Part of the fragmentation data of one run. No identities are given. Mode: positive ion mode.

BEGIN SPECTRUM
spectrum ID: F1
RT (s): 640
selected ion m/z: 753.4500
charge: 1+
peak | m/z | intensité
1 | 339.2206 | 12
2 | 370.2008 | 7
3 | 499.2659 | 16
4 | 500.2604 | 36
5 | 501.2524 | 42
6 | 517.2593 | 23
7 | 518.2690 | 57
8 | 519.2809 | 88
9 | 545.3443 | 9
10 | 585.3279 | 6
11 | 586.3127 | 17
12 | 587.3173 | 39
13 | 604.3062 | 12
14 | 605.3217 | 21
15 | 666.3949 | 18
16 | 667.3512 | 100
17 | 693.3873 | 29
18 | 709.3743 | 16
19 | 710.4371 | 7
20 | 711.3181 | 25
21 | 735.3696 | 6
22 | 736.4187 | 12
END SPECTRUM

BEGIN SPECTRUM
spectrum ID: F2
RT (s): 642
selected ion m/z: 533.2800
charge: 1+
peak | m/z | intensité
1 | 119.0251 | 43
2 | 120.0121 | 23
3 | 132.9658 | 39
4 | 133.9637 | 22
5 | 235.0721 | 57
6 | 236.0862 | 66
7 | 237.0815 | 29
8 | 243.0520 | 23
9 | 244.0416 | 28
10 | 279.0648 | 15
11 | 280.0676 | 13
12 | 307.0618 | 50
13 | 308.0527 | 68
14 | 309.0632 | 28
15 | 397.1662 | 22
16 | 398.1660 | 56
17 | 399.1636 | 35
18 | 411.1274 | 25
19 | 412.1707 | 100
20 | 413.1682 | 74
21 | 515.2703 | 71
22 | 516.2937 | 44
END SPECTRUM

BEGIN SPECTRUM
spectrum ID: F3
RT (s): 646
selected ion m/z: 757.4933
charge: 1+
peak | m/z | intensité
1 | 233.0895 | 5
2 | 269.1898 | 6
3 | 280.9923 | 4
4 | 339.2946 | 4
5 | 341.1064 | 4
6 | 343.1451 | 100
7 | 437.2211 | 42
8 | 523.1848 | 16
9 | 603.5936 | 35
10 | 622.2032 | 7
11 | 641.2725 | 4
12 | 659.5855 | 4
13 | 697.4099 | 10
14 | 701.1673 | 4
15 | 704.4413 | 5
16 | 711.3076 | 10
17 | 713.4803 | 7
18 | 722.3732 | 25
19 | 727.3066 | 8
20 | 729.2256 | 6
21 | 739.4976 | 51
22 | 740.5015 | 38
END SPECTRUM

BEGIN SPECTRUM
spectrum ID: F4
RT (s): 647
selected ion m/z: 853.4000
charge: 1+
peak | m/z | intensité
1 | 423.2126 | 1
2 | 437.1782 | 63
3 | 438.1989 | 100
4 | 439.1978 | 71
5 | 553.6871 | 1
6 | 554.3945 | 2
7 | 654.5707 | 4
8 | 667.6403 | 2
9 | 668.5640 | 3
10 | 767.5418 | 1
11 | 793.5292 | 1
12 | 809.5370 | 1
13 | 818.4752 | 3
14 | 834.9091 | 3
15 | 835.5593 | 7
16 | 836.5238 | 9
END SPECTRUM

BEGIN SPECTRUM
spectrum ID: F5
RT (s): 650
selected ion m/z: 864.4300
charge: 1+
peak | m/z | intensité
1 | 450.3040 | 6
2 | 481.4105 | 3
3 | 519.3401 | 3
4 | 544.3601 | 3
5 | 558.1255 | 3
6 | 559.3621 | 7
7 | 625.4423 | 5
8 | 653.6787 | 13
9 | 665.9453 | 3
10 | 678.5782 | 3
11 | 679.5624 | 33
12 | 690.0990 | 6
13 | 723.4740 | 4
14 | 753.9562 | 16
15 | 763.5502 | 3
16 | 780.3729 | 4
17 | 804.7740 | 8
18 | 818.6935 | 8
19 | 829.5156 | 7
20 | 838.0094 | 4
21 | 846.7481 | 70
22 | 847.5551 | 100
END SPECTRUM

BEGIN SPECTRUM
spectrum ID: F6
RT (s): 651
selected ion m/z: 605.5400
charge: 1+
peak | m/z | intensité
1 | 135.0438 | 8
2 | 149.0724 | 6
3 | 151.0884 | 5
4 | 165.2016 | 4
5 | 247.2026 | 19
6 | 249.2939 | 8
7 | 265.2113 | 100
8 | 266.2220 | 13
9 | 267.2056 | 38
10 | 321.2643 | 21
11 | 323.2300 | 5
12 | 341.3456 | 6
13 | 491.1270 | 8
14 | 493.2412 | 6
15 | 494.2604 | 27
16 | 531.5244 | 21
17 | 545.3516 | 6
18 | 549.6006 | 7
19 | 570.3160 | 9
20 | 587.3204 | 26
21 | 588.3315 | 46
22 | 597.0893 | 8
END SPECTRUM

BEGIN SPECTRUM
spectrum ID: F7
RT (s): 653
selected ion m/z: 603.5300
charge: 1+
peak | m/z | intensité
1 | 135.0337 | 3
2 | 245.1864 | 3
3 | 247.1958 | 8
4 | 263.1973 | 7
5 | 265.2073 | 40
6 | 267.2138 | 4
7 | 269.1755 | 5
8 | 287.1938 | 4
9 | 319.2402 | 10
10 | 321.2374 | 10
11 | 339.2626 | 3
12 | 341.2786 | 19
13 | 361.2248 | 5
14 | 403.1995 | 4
15 | 469.0712 | 4
16 | 489.0786 | 8
17 | 529.4932 | 10
18 | 531.2584 | 8
19 | 547.4692 | 3
20 | 585.3561 | 15
21 | 586.3592 | 8
22 | 603.5255 | 100
END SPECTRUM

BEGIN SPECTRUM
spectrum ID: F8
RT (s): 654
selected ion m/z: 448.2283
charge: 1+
peak | m/z | intensité
1 | 101.0940 | 18
2 | 109.0540 | 17
3 | 126.8490 | 16
4 | 133.0638 | 49
5 | 140.8271 | 16
6 | 145.8437 | 18
7 | 163.8972 | 16
8 | 206.8800 | 19
9 | 281.1250 | 34
10 | 314.7620 | 22
11 | 392.1059 | 100
12 | 412.8078 | 20
13 | 441.0311 | 19
END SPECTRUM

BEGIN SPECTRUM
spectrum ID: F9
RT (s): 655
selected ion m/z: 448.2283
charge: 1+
peak | m/z | intensité
1 | 239.1768 | 1
2 | 281.1483 | 2
3 | 297.0491 | 2
4 | 314.1433 | 2
5 | 339.1629 | 2
6 | 377.2993 | 3
7 | 391.1449 | 4
8 | 392.0754 | 14
9 | 393.1961 | 1
10 | 402.2470 | 1
11 | 412.3177 | 1
12 | 413.1475 | 5
13 | 416.2419 | 1
14 | 417.2200 | 2
15 | 429.3102 | 2
16 | 430.2514 | 13
17 | 431.1812 | 100
18 | 432.1541 | 3
19 | 439.5388 | 2
END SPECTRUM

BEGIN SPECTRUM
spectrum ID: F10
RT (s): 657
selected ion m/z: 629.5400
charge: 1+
peak | m/z | intensité
1 | 163.0541 | 4
2 | 173.0398 | 3
3 | 175.0440 | 4
4 | 189.0822 | 3
5 | 201.0875 | 3
6 | 203.1137 | 4
7 | 267.2000 | 8
8 | 269.1572 | 4
9 | 270.1747 | 4
10 | 271.1697 | 12
11 | 289.1976 | 9
12 | 327.2087 | 4
13 | 341.2658 | 100
14 | 342.2591 | 64
15 | 343.2681 | 35
16 | 344.2635 | 3
17 | 345.2391 | 33
18 | 555.5670 | 5
19 | 586.7252 | 4
20 | 611.3250 | 9
21 | 612.2584 | 12
22 | 629.5347 | 55
END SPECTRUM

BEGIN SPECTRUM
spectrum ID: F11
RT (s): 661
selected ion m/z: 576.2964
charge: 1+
peak | m/z | intensité
1 | 90.0189 | 1
2 | 98.0177 | 1
3 | 149.0218 | 21
4 | 167.0803 | 2
5 | 193.0579 | 23
6 | 199.8777 | 1
7 | 209.7538 | 1
8 | 211.0691 | 12
9 | 221.1264 | 25
10 | 236.8405 | 1
11 | 247.1051 | 6
12 | 253.1120 | 1
13 | 265.1157 | 26
14 | 283.7471 | 1
15 | 295.2817 | 1
16 | 307.1622 | 100
17 | 364.3840 | 1
18 | 385.0874 | 2
19 | 533.0988 | 4
END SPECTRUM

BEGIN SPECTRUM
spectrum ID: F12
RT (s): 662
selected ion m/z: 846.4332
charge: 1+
peak | m/z | intensité
1 | 397.3570 | 4
2 | 415.1550 | 68
3 | 432.2131 | 100
4 | 454.1739 | 3
5 | 491.3380 | 4
6 | 564.2748 | 7
7 | 591.8219 | 3
8 | 622.5513 | 3
9 | 625.6055 | 5
10 | 658.3922 | 4
11 | 661.8510 | 28
12 | 710.5184 | 4
13 | 740.4153 | 7
14 | 772.3362 | 5
15 | 784.6771 | 7
16 | 786.0583 | 5
17 | 787.1835 | 6
18 | 790.5891 | 5
19 | 811.4177 | 9
20 | 827.8929 | 5
21 | 828.6694 | 6
22 | 829.3240 | 10
END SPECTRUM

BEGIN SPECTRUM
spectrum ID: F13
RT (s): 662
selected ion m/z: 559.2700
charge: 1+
peak | m/z | intensité
1 | 149.0694 | 2
2 | 167.0802 | 8
3 | 175.0489 | 2
4 | 177.1378 | 3
5 | 179.0798 | 4
6 | 193.0591 | 87
7 | 203.1161 | 4
8 | 205.0581 | 2
9 | 211.0694 | 25
10 | 221.1265 | 49
11 | 223.0682 | 1
12 | 235.1053 | 2
13 | 247.1055 | 15
14 | 265.1159 | 36
15 | 307.1626 | 100
END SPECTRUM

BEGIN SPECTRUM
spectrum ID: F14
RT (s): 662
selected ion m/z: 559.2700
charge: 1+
peak | m/z | intensité
1 | 247.0475 | 2
2 | 265.0807 | 29
3 | 283.0723 | 1
4 | 307.1147 | 97
5 | 307.7490 | 4
6 | 325.1187 | 8
7 | 473.2208 | 100
8 | 499.1652 | 19
9 | 515.2926 | 5
END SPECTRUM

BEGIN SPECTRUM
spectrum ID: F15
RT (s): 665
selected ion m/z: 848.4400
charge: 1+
peak | m/z | intensité
1 | 221.9409 | 33
2 | 415.1964 | 15
3 | 416.2610 | 26
4 | 417.1586 | 16
5 | 433.2748 | 14
6 | 566.2191 | 10
7 | 615.3036 | 9
8 | 627.5576 | 19
9 | 649.5477 | 51
10 | 663.6357 | 44
11 | 747.5187 | 100
12 | 749.3816 | 10
13 | 750.7675 | 23
14 | 761.4144 | 18
15 | 762.4839 | 16
16 | 799.4775 | 15
17 | 804.5633 | 9
18 | 812.9382 | 9
19 | 813.6417 | 35
20 | 829.9249 | 17
21 | 830.7286 | 51
22 | 831.4896 | 60
END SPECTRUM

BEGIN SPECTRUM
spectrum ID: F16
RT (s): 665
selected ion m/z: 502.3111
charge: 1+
peak | m/z | intensité
1 | 119.1022 | 2
2 | 323.1203 | 3
3 | 361.2661 | 7
4 | 372.1639 | 4
5 | 373.1329 | 8
6 | 402.2494 | 2
7 | 409.1411 | 2
8 | 411.1940 | 2
9 | 413.2838 | 4
10 | 415.2355 | 12
11 | 428.2957 | 5
12 | 429.2127 | 15
13 | 446.2628 | 2
14 | 456.2693 | 3
15 | 466.3181 | 2
16 | 467.3038 | 7
17 | 472.3694 | 2
18 | 483.5557 | 6
19 | 484.3147 | 22
20 | 485.3195 | 100
21 | 486.0919 | 2
22 | 493.6796 | 2
END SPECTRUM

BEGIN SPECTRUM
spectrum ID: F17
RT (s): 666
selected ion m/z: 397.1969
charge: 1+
peak | m/z | intensité
1 | 91.0665 | 2
2 | 111.0301 | 2
3 | 119.0553 | 100
4 | 133.0258 | 4
5 | 187.0572 | 1
6 | 199.0604 | 2
7 | 229.0603 | 8
8 | 230.0429 | 6
9 | 247.1053 | 5
10 | 263.1105 | 15
11 | 271.1180 | 1
12 | 277.0874 | 5
13 | 283.1117 | 12
14 | 327.1352 | 6
15 | 351.2044 | 2
16 | 361.2395 | 1
17 | 362.2480 | 1
18 | 379.2148 | 5
19 | 380.2977 | 2
20 | 397.1967 | 1
END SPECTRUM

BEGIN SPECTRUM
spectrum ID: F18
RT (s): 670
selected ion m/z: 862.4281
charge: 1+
peak | m/z | intensité
1 | 208.0086 | 12
2 | 520.6018 | 13
3 | 547.1446 | 10
4 | 602.5270 | 6
5 | 651.6493 | 29
6 | 655.7322 | 28
7 | 677.5639 | 100
8 | 761.5282 | 6
9 | 763.4388 | 9
10 | 764.7426 | 8
11 | 772.2705 | 7
12 | 775.4671 | 17
13 | 782.4265 | 8
14 | 801.4712 | 6
15 | 803.6068 | 8
16 | 816.5354 | 6
17 | 818.4640 | 9
18 | 820.4577 | 8
19 | 827.4383 | 48
20 | 836.7679 | 8
21 | 844.4720 | 58
22 | 845.3743 | 58
END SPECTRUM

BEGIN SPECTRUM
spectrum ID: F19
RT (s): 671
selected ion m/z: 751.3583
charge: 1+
peak | m/z | intensité
1 | 265.0908 | 3
2 | 283.0895 | 3
3 | 309.1109 | 3
4 | 327.1011 | 3
5 | 351.1430 | 9
6 | 369.1702 | 12
7 | 413.2025 | 2
8 | 431.2114 | 5
9 | 457.1910 | 6
10 | 499.2501 | 55
11 | 517.2327 | 100
12 | 517.8458 | 5
13 | 541.3123 | 1
14 | 543.2026 | 10
15 | 559.2698 | 3
16 | 585.2933 | 36
17 | 603.2897 | 13
18 | 665.3110 | 76
19 | 665.9521 | 4
20 | 691.2990 | 19
21 | 707.3441 | 10
22 | 709.2977 | 10
END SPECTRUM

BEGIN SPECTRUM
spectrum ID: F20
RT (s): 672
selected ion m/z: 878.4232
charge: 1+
peak | m/z | intensité
1 | 302.0869 | 7
2 | 464.2543 | 6
3 | 577.6114 | 26
4 | 621.1194 | 7
5 | 675.5982 | 6
6 | 693.5806 | 21
7 | 741.3055 | 8
8 | 744.4717 | 11
9 | 762.6333 | 8
10 | 784.3434 | 7
11 | 788.2756 | 8
12 | 791.5490 | 13
13 | 815.4733 | 9
14 | 818.5961 | 13
15 | 822.4510 | 8
16 | 832.3820 | 11
17 | 835.5436 | 8
18 | 836.5329 | 6
19 | 843.5273 | 50
20 | 848.5478 | 8
21 | 860.3967 | 100
22 | 861.5300 | 70
END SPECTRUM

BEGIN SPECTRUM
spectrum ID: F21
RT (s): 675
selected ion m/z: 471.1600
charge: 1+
peak | m/z | intensité
1 | 193.0042 | 26
2 | 199.0267 | 8
3 | 217.1163 | 1
4 | 236.9915 | 1
5 | 261.0960 | 5
6 | 385.0800 | 100
7 | 403.0395 | 13
8 | 427.1338 | 8
9 | 435.1469 | 5
10 | 441.2773 | 1
11 | 453.2399 | 8
12 | 454.2816 | 1
13 | 471.1641 | 22
END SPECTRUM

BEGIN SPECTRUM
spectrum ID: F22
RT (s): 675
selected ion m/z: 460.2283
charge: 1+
peak | m/z | intensité
1 | 343.3305 | 4
2 | 386.2084 | 2
3 | 404.2416 | 2
4 | 414.4393 | 2
5 | 415.2051 | 17
6 | 418.2329 | 1
7 | 425.2296 | 2
8 | 432.2577 | 1
9 | 442.1935 | 10
10 | 443.1985 | 100
11 | 444.2775 | 1
12 | 451.7659 | 2
END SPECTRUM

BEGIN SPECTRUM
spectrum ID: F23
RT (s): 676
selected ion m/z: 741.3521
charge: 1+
peak | m/z | intensité
1 | 201.0813 | 8
2 | 323.1394 | 4
3 | 329.1774 | 4
4 | 341.0761 | 5
5 | 401.1750 | 11
6 | 419.2465 | 4
7 | 451.1871 | 12
8 | 469.2734 | 3
9 | 523.2775 | 7
10 | 535.1572 | 3
11 | 541.2474 | 26
12 | 595.4091 | 3
13 | 607.2824 | 10
14 | 643.4751 | 3
15 | 651.2892 | 100
16 | 669.3148 | 56
17 | 697.3804 | 25
18 | 705.3177 | 6
19 | 706.4099 | 6
20 | 723.3590 | 32
21 | 724.4470 | 7
22 | 732.9191 | 4
END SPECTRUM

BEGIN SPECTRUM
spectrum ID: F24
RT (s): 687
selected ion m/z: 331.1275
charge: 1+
peak | m/z | intensité
1 | 83.0697 | 8
2 | 174.9623 | 53
3 | 180.9639 | 6
4 | 227.0153 | 7
5 | 231.0427 | 37
6 | 247.1812 | 4
7 | 249.1729 | 6
8 | 253.0851 | 4
9 | 267.1787 | 5
10 | 271.2006 | 8
11 | 275.0586 | 100
12 | 285.1561 | 12
13 | 287.1797 | 5
14 | 289.1426 | 4
15 | 293.1841 | 9
16 | 295.2444 | 8
17 | 301.1251 | 4
18 | 302.2015 | 7
19 | 303.1764 | 14
20 | 312.2176 | 14
21 | 313.1891 | 80
22 | 314.1911 | 6
END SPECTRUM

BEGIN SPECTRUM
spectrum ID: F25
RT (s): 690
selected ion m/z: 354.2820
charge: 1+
peak | m/z | intensité
1 | 103.0604 | 100
2 | 175.0752 | 85
3 | 337.1526 | 50
END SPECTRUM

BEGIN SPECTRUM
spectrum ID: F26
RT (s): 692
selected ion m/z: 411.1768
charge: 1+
peak | m/z | intensité
1 | 105.0468 | 3
2 | 111.0264 | 11
3 | 119.0469 | 7
4 | 133.0218 | 100
5 | 135.0189 | 3
6 | 159.0267 | 2
7 | 197.0466 | 2
8 | 201.0544 | 6
9 | 213.0657 | 2
10 | 215.0737 | 39
11 | 243.0847 | 29
12 | 261.0621 | 49
13 | 263.0767 | 2
14 | 277.0871 | 33
15 | 283.0848 | 2
16 | 355.1366 | 4
17 | 365.2297 | 8
18 | 375.2525 | 5
19 | 392.4293 | 7
20 | 393.2358 | 32
21 | 394.2437 | 4
22 | 411.1760 | 12
END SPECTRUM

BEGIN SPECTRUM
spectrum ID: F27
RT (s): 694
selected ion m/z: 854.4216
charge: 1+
peak | m/z | intensité
1 | 585.3132 | 1
2 | 586.3169 | 2
3 | 604.2972 | 2
4 | 751.4093 | 2
5 | 752.4067 | 11
6 | 778.3586 | 2
7 | 837.4321 | 10
8 | 838.3940 | 100
9 | 839.2459 | 4
END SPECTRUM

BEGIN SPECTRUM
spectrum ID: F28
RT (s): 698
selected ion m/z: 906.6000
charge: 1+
peak | m/z | intensité
1 | 605.7256 | 21
2 | 646.4755 | 55
3 | 647.1675 | 16
4 | 758.0716 | 19
5 | 765.5195 | 19
6 | 789.4623 | 25
7 | 800.3627 | 17
8 | 808.8120 | 19
9 | 813.2525 | 19
10 | 819.5008 | 19
11 | 844.3323 | 24
12 | 847.6299 | 41
13 | 848.5750 | 64
14 | 850.4077 | 16
15 | 857.5175 | 24
16 | 863.4593 | 19
17 | 870.4709 | 25
18 | 871.5147 | 96
19 | 878.3224 | 23
20 | 885.1870 | 27
21 | 888.5543 | 100
22 | 889.6530 | 44
END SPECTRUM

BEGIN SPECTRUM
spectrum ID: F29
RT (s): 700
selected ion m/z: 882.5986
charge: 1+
peak | m/z | intensité
1 | 282.9688 | 24
2 | 307.1974 | 11
3 | 571.4487 | 17
4 | 572.3255 | 15
5 | 622.5382 | 47
6 | 623.5640 | 14
7 | 697.5400 | 21
8 | 751.4611 | 23
9 | 779.4098 | 14
10 | 795.6076 | 87
11 | 796.4916 | 20
12 | 809.4542 | 12
13 | 820.8598 | 18
14 | 822.5594 | 13
15 | 836.6938 | 18
16 | 837.4696 | 16
17 | 838.5827 | 18
18 | 847.3228 | 56
19 | 864.4665 | 88
20 | 865.3446 | 100
21 | 866.2269 | 12
22 | 874.0082 | 13
END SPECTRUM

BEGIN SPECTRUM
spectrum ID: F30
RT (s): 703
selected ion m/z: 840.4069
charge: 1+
peak | m/z | intensité
1 | 307.1383 | 8
2 | 571.2888 | 15
3 | 589.3256 | 2
4 | 653.6659 | 1
5 | 654.6307 | 3
6 | 655.5851 | 51
7 | 656.1988 | 2
8 | 737.3641 | 5
9 | 763.4023 | 1
10 | 823.3595 | 100
11 | 824.1071 | 3
END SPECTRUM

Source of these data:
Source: Homo sapiens
Acquired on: LTQ Orbitrap Velos
Preparation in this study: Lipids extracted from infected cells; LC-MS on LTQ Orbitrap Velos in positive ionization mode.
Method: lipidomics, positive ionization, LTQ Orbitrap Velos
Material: cells
Strain: 2B4
Treatment: icSARS-CoV delta ORF6 mutant infection
Time: 48 h post-infection
Dose: MOI 5
Dataset: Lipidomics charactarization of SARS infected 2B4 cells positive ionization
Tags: proteomics
MassIVE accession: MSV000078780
